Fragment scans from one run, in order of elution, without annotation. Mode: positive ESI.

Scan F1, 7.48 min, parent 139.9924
strong (>30%): 116.9755 58.0671
medium (5-30%): 57.9368 83.0629 70.0673
weak (<5%): 98.9646 123.0962 69.0722 55.0310 53.8974

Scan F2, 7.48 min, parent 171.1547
strong (>30%): 72.0466 171.1544 89.0737
medium (5-30%): 55.0562 83.0880
weak (<5%): 111.0842 111.1376

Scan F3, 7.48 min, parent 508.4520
strong (>30%): 149.1006 427.3693 189.1335
medium (5-30%): 301.2260 109.1045 409.3592 81.0724 95.0882 93.0722 270.7817
weak (<5%): 137.1369 123.1200 71.0457 119.0887 385.9737 72.9328 97.8991 69.9371

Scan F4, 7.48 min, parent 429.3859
strong (>30%): 149.1006 189.1332
medium (5-30%): 175.1171 411.3762 203.1490 174.1096 151.0800 121.1047 69.0719 150.1042 93.0726
weak (<5%): 105.0731 81.0722 109.1045 95.0882 111.1199 429.3875 55.0561 419.9617 205.1280 111.0841 79.0570

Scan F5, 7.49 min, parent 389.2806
strong (>30%): 165.0961
medium (5-30%): 371.2691 149.1010 389.2778 69.0720 205.1286 343.2722 95.0886 81.0723 203.1129 55.0561 107.0887 93.0729 177.0966 137.1006 97.1043 191.1127 163.1171 109.1043 67.0564 199.1182 135.1216 121.1049 83.0879 79.0567 217.1286 245.1594 105.0726

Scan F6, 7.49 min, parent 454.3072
strong (>30%): 313.2830
medium (5-30%): 57.0718 71.0877 95.0884 81.0722 57.0355 85.1038 109.1046 69.0721 83.0880 97.1041 67.0562
weak (<5%): 438.2337 292.8188 55.0561 55.9688 73.9306

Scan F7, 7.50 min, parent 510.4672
strong (>30%): 189.1332 149.1006 411.3743
medium (5-30%): 151.0800 175.1173 203.1491 429.3834 109.1043
weak (<5%): 452.2326 174.1093 165.0964 95.0883 81.0723 69.0720 428.3750 83.0880 191.1128 55.0563 123.1202 112.0166 121.1049 97.1042 317.9414 77.9523

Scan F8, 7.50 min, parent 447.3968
strong (>30%): 149.1007 189.1331
medium (5-30%): 175.1169 151.0800 203.1491 174.1089 411.3745 81.0723 69.0720 121.1049 93.0728
weak (<5%): 109.1048 95.0887 57.0718 55.0561 79.0568 105.0732 216.2065 110.9188 107.8715 70.9743 133.1047

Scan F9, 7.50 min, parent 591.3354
strong (>30%): 301.1636 180.1072
medium (5-30%): 303.1790 466.2492 299.1478 467.2508 124.0796 273.1681
weak (<5%): 138.0957 300.1512 120.0848 242.1505 126.1549 96.0837 284.7058 360.1363 415.8876 364.7468

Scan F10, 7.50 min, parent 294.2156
strong (>30%): 221.1239 161.1010 57.0718 203.1127
medium (5-30%): 165.0596 179.1118 175.1169 137.0642
weak (<5%): 221.1023 277.1869 133.0703 106.0399 101.9663 135.0843 55.0199 83.9189 119.0563 113.8857 78.0038 101.9081 97.9368

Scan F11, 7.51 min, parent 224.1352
strong (>30%): 224.1349 113.9672 93.0727 159.9740 141.9629 165.0597
medium (5-30%): 121.0685 79.0567 97.9717 91.0570 58.0672 131.9783 56.9441 72.9394 155.9793 60.0828 200.9775 119.0531 177.9621
weak (<5%): 95.0519 103.0574 90.9506 77.0409 114.9517 137.9679 156.9872 118.9457 105.0480

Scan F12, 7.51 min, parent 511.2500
strong (>30%): 511.2499 189.1331 149.1007
medium (5-30%): 190.1363 452.2334 175.1164 393.2196 150.1040 411.3746 379.2041 412.3792 203.1492 95.0883 69.0719 151.0799 81.0722 339.2991 451.2250 174.1093
weak (<5%): 407.2330 93.0730 437.2137 137.1368 83.0880 109.1046 123.1211 97.1045 55.0563

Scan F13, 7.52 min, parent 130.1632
strong (>30%): 130.1630 87.0067 88.1147
medium (5-30%): 78.0011 113.9672 74.0987 57.0718 96.0121 74.0258
weak (<5%): 84.0833 86.0088 112.9703 108.9619

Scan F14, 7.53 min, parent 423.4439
strong (>30%): 84.0833 423.4432 58.0671 123.1206
medium (5-30%): 81.0724 350.3524 57.0718 284.3039
weak (<5%): 406.4168 95.0883 252.2762 67.0562 55.0561

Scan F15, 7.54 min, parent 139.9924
strong (>30%): 116.9755 58.0671 57.9367
medium (5-30%): 83.0627 139.9923 70.0674 69.0723

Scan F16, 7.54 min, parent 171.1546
strong (>30%): 171.1544 89.0736 72.0466 83.0880
medium (5-30%): 55.0562
weak (<5%): 114.9175 56.8931

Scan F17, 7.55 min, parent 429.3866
strong (>30%): 149.1006 189.1331 85.0310
medium (5-30%): 429.3887 175.1167 203.1492 81.0724 411.3753 174.1090
weak (<5%): 69.0720 121.1048 95.0884 355.3113 93.0728 60.0829 91.0569 105.0732 83.0879 111.1198 97.1040 79.0566 133.1061 249.1067 408.7151 67.0566 371.7913

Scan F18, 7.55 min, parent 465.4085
strong (>30%): 149.1006 189.1332
medium (5-30%): 175.1170 203.1492 411.3737 174.1091 75.0285 81.0723 121.1052 355.3074 333.7677
weak (<5%): 83.0882 93.0722 104.0628 218.1319 122.1028 69.0720 398.3692

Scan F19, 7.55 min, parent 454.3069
strong (>30%): 313.2830 57.0718
medium (5-30%): 71.0877 95.0884 85.1038 57.0355 81.0723 83.0881 109.1046 69.0720 67.0563
weak (<5%): 55.0562 97.1042 282.2870 257.2549 123.1205

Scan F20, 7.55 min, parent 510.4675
strong (>30%): 189.1332 149.1006 411.3734
medium (5-30%): 429.3863 203.1491 175.1171 174.1093 95.0884
weak (<5%): 81.0723 355.3087 165.0963 69.0721 329.2913 499.0951 424.0229 399.2762 395.0842 121.1051 119.0899 93.1029 82.9727 64.8903 50.9920

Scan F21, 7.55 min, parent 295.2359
strong (>30%): 277.2243 179.1482 93.0727 71.0877 67.0564 99.0833 81.0723 95.0885 79.0566 135.1210 55.0561
medium (5-30%): 69.0720 121.1048 151.1164 107.0889 105.0729 91.0570 109.1046 161.1370 97.0677 83.0514 222.1279 119.0892 147.1214 83.0878 133.1052 57.0718 117.0735

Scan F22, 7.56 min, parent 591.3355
strong (>30%): 301.1636 180.1074
medium (5-30%): 303.1793 466.2474 299.1483 273.1679 467.2508 124.0794
weak (<5%): 242.1491 591.3308 300.1513 214.1528 120.0844 241.1409 259.1520 138.0958 227.1243 334.1985

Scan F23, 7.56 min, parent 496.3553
strong (>30%): 184.0789
medium (5-30%): 86.0990 125.0037 60.0828
weak (<5%): 496.3546 104.1100

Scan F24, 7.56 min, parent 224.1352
strong (>30%): 224.1349 93.0727 113.9672 159.9741 165.0598 141.9630
medium (5-30%): 121.0684 79.0566 97.9718 91.0571 131.9782 56.9442 72.9393 58.0671 155.9792 119.0531 60.0829 200.9785 95.0521 177.9615
weak (<5%): 90.9505 156.9871 114.9517 103.0572 105.0479 137.9683 118.9465 74.9548

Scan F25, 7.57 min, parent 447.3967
strong (>30%): 149.1007 189.1331
medium (5-30%): 175.1171 81.0724 174.1087 69.0722 203.1494 93.0728 121.1047 151.0800 411.3738
weak (<5%): 95.0887 83.0879 109.1045 123.1206 300.3350 222.9494 370.9433 81.9738 84.9267 67.0564 92.9539 67.0513 55.0563

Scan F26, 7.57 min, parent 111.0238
strong (>30%): 88.0069 97.0125
medium (5-30%): 70.0674 87.0066 83.0627
weak (<5%): 93.0477 69.0471 106.0181 64.9111

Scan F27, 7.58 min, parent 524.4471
strong (>30%): 165.0959 425.3550
medium (5-30%): 443.3668 81.0723 69.0720 95.0883 205.1285 67.0566 203.1119 126.0259 55.0562 462.4548 109.1049 415.0489 163.1759 57.0717 88.0947 77.8699 61.9278

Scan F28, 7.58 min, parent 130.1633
strong (>30%): 87.0067 130.1631 88.1148
medium (5-30%): 78.0011 113.9672 74.0987 57.0719 96.0123
weak (<5%): 86.0090 74.0260

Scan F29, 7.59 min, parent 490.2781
strong (>30%): 122.0308 164.0426 91.0570 76.0237
medium (5-30%): 117.0733 79.0566 67.0564 105.0733 93.0728 81.0723 130.0537 129.0739 143.0900 119.0891 131.0896 145.1053 95.0885 157.1061 159.1217 118.0355 105.0039 121.1048 146.0318 84.0468 107.0886 155.0897 141.0740 128.0660

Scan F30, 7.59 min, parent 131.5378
strong (>30%): 86.0991 88.0069 97.0125
medium (5-30%): 115.9677 79.0016
weak (<5%): 69.0721 116.9753 87.0066

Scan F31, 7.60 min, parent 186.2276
strong (>30%): 186.2273
medium (5-30%): 119.9790 118.9710 130.1633 100.9700 116.9553 117.9630 59.9425 116.9756 57.0719 115.9574 118.9795 134.9668 132.9607
weak (<5%): 74.0986 133.9689 117.9837 162.9731 60.9401 141.9881 117.9718 163.9698 100.9596 135.9743 86.9618 66.0137

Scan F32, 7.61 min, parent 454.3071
strong (>30%): 313.2830
medium (5-30%): 62.0621 57.0718 71.0877 282.2877 95.0884 81.0722 85.1037 436.2964 57.0355 69.0721 83.0880 98.9873 393.2532 155.0145
weak (<5%): 67.0563 109.1046 454.3055 55.0561 97.1041 85.0309

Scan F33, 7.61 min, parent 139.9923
strong (>30%): 116.9755 58.0671
medium (5-30%): 57.9367 83.0628 70.0673 98.0868 139.9923 123.0958 118.9540 111.9726
weak (<5%): 55.0311

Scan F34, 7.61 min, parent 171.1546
strong (>30%): 72.0466 171.1544 89.0736
medium (5-30%): 83.0881 55.0561
weak (<5%): 63.8974

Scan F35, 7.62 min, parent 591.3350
strong (>30%): 301.1634 180.1075
medium (5-30%): 303.1787 299.1476 467.2539 466.2479 124.0796 273.1679 138.0951
weak (<5%): 370.1198 495.6815 170.0534 175.8448 179.0998 125.0100 51.0404

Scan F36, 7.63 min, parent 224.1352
strong (>30%): 224.1351 113.9673 93.0728 159.9742 165.0598 141.9630
medium (5-30%): 79.0567 121.0685 97.9719 91.0571 58.0671 131.9785 56.9442 72.9394 119.0527 60.0829 200.9790 155.9796
weak (<5%): 90.9505 177.9621 103.0575 95.0521 118.9462 182.9911 105.0481 96.9407 114.9518 73.0670

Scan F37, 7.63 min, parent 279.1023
strong (>30%): 279.1019 219.0639 149.0280 201.0528
medium (5-30%): 173.0569
weak (<5%): 95.0883 204.0495 95.0522 109.9723 88.1129 58.9712

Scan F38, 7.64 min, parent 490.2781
strong (>30%): 122.0309 164.0427
medium (5-30%): 76.0239 91.0571 117.0737 130.0539 67.0564 79.0567 105.0731 93.0728 131.0897 81.0725 129.0742 119.0892 143.0900 145.1054 84.0471 118.0359 95.0886 107.0892 146.0315 105.0037 159.1216 157.1062 169.1062 133.1054
weak (<5%): 121.1050 155.0902

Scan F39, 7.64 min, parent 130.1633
strong (>30%): 130.1631 87.0067 88.1148
medium (5-30%): 78.0011 113.9672 74.0987 57.0719 74.0257
weak (<5%): 86.0091 96.0122 84.0833 86.0993

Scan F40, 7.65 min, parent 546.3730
strong (>30%): 104.1102 184.0791 86.0991 546.3730
medium (5-30%): 125.0039 60.0829 528.3589
weak (<5%): 67.0564 79.0565 491.2493 71.0750 105.0728 475.8041 413.3112 98.9870 107.0891 543.7521 81.0727 83.0875

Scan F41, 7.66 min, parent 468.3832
strong (>30%): 137.0639
medium (5-30%): 177.0963 375.3009 191.1129 81.0723 415.3330 163.0802 95.0887 79.0567 397.3219
weak (<5%): 151.0799 109.0677 433.3484 109.1047 173.1398 372.9852 385.2625 123.1204 199.8221 153.8258 285.0221 102.0360

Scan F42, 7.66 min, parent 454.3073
strong (>30%): 313.2829
medium (5-30%): 62.0621 57.0718 71.0877 282.2875 85.1037 95.0884 393.2514 436.2945 98.9872
weak (<5%): 155.0148 81.0723 83.0879 109.1044 454.3059 67.0564 69.0719 57.0355 216.0699 97.1042 55.0561

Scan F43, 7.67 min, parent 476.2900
strong (>30%): 433.2455 476.2899 313.2813
medium (5-30%): 415.2336 57.0718 95.0884 120.9698 83.0882 58.0672 326.2793 195.0094 422.2578 71.0876 85.1038 297.2990 69.8886 139.1058

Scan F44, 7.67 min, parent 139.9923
strong (>30%): 116.9755 58.0671
medium (5-30%): 83.0629 57.9367 70.0673 69.0720 72.0830 55.0309 109.0236 87.0344
weak (<5%): 53.9447

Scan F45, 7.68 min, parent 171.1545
strong (>30%): 72.0466 171.1543 89.0736
medium (5-30%): 83.0879 55.0562

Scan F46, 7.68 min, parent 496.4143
strong (>30%): 104.1101 184.0789 86.0990
medium (5-30%): 125.0037 60.0828 478.3432
weak (<5%): 71.0751 57.0719 98.9871

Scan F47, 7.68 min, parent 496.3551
strong (>30%): 104.1101 184.0789 86.0990 496.3543
medium (5-30%): 125.0036 60.0828 478.3436
weak (<5%): 71.0751 57.0718 313.2823 98.9871

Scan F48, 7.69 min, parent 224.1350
strong (>30%): 224.1347 93.0727 113.9671 165.0597 159.9739
medium (5-30%): 141.9629 79.0566 121.0685 91.0569 56.9442 97.9717 58.0671 72.9393 131.9784 60.0828 119.0527 200.9781 155.9796
weak (<5%): 177.9618 95.0520 105.0482 96.9405 156.9872 90.9505 182.9901 74.9553 118.9463 114.9515

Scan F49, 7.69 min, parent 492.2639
strong (>30%): 492.2625 449.2209
medium (5-30%): 439.3695 107.0887 93.0727 201.1698 457.3789 105.0733 119.0893 421.3623 215.1874 95.0884 177.1697 133.1057 121.1046 109.1041 69.0722 81.0722
weak (<5%): 122.0305 183.1464 274.9380

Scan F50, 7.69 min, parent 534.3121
strong (>30%): 104.1101
medium (5-30%): 86.0990 475.2367 534.3116
weak (<5%): 60.0827 71.0751

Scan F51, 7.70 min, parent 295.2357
strong (>30%): 277.2242 81.0360 67.0564 81.0723 69.0720 79.0567 93.0727 95.0519
medium (5-30%): 107.0886 55.0562 91.0569 151.1162 105.0732 121.1048 83.0515 53.0405 109.1045 241.2025 133.1051 147.1210 95.0883 161.1378 57.0717 125.1000 111.0837 97.1042 109.0684 117.0734

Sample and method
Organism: Mus musculus
MS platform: Q Exactive
Study: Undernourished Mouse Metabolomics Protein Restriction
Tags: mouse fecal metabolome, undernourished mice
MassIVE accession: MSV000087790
